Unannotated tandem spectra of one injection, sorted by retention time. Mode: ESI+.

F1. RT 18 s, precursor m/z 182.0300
80.9453 [31]
113.9640 [77]
116.9662 [173]
130.9818 [188]
144.9973 [87]
155.9752 [88]
156.9976 [36]
158.0173 [33]
159.0132 [1000]
160.0134 [35]
176.9808 [74]

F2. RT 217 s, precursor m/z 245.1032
84.9598 [210]
90.0283 [53]
173.0584 [312]
221.8311 [58]
230.0800 [108]
240.8058 [69]
240.9091 [94]
245.1023 [1000]

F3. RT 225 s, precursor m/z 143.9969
56.9653 [44]
78.9972 [35]
79.0181 [98]
84.9598 [864]
88.0231 [62]
97.0077 [125]
102.9703 [136]
104.0086 [33]
116.0021 [31]
120.0236 [236]
120.9808 [44]
121.9662 [81]
122.0192 [1000]
134.0129 [32]

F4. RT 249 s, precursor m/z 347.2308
80.9480 [111]
90.0228 [74]
106.9037 [88]
192.9771 [79]
347.2311 [1000]

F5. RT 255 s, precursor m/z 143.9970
56.9652 [30]
79.0182 [144]
84.9598 [835]
88.0232 [88]
97.0077 [96]
102.9702 [133]
120.0236 [202]
120.9810 [56]
121.9662 [98]
122.0193 [1000]

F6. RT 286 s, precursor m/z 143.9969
56.9653 [37]
79.0181 [217]
84.9598 [839]
88.0233 [136]
97.0077 [98]
102.9703 [151]
116.0019 [30]
120.0237 [167]
120.9808 [54]
121.9662 [168]
122.0193 [1000]
134.0126 [35]

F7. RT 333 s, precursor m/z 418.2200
119.0856 [1000]
120.0889 [703]
121.0922 [195]

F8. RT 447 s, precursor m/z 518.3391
57.0704 [215]
71.0319 [42]
167.9512 [55]
199.2179 [55]
211.8921 [51]
234.0708 [54]
236.9452 [64]
247.8504 [53]
263.0463 [63]
319.1095 [381]
375.1724 [1000]
396.7564 [61]
431.2348 [446]
487.2991 [118]

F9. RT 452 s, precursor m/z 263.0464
84.9602 [49]
92.0601 [51]
183.0811 [265]
263.0467 [1000]

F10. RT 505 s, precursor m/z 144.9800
62.9295 [191]
103.9556 [112]
121.9662 [1000]
144.9822 [50]

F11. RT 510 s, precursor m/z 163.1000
71.9294 [41]
72.9374 [339]
89.9399 [31]
90.9478 [107]
113.9637 [1000]
122.0714 [43]
123.0790 [32]
131.9742 [394]
133.9534 [32]
163.0978 [642]

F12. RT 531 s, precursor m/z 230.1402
148.0871 [127]
189.1138 [123]
212.2170 [66]
230.1425 [1000]

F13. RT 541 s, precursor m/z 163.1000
71.9297 [35]
72.9374 [306]
90.9476 [101]
113.9637 [1000]
122.0712 [74]
123.0792 [51]
123.0911 [31]
131.9743 [453]
133.9536 [43]
136.0870 [34]
154.9903 [35]
163.0978 [957]

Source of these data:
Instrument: Q Exactive
Sample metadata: run type: blank
Data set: SEED - Saliva Dataset
Accession: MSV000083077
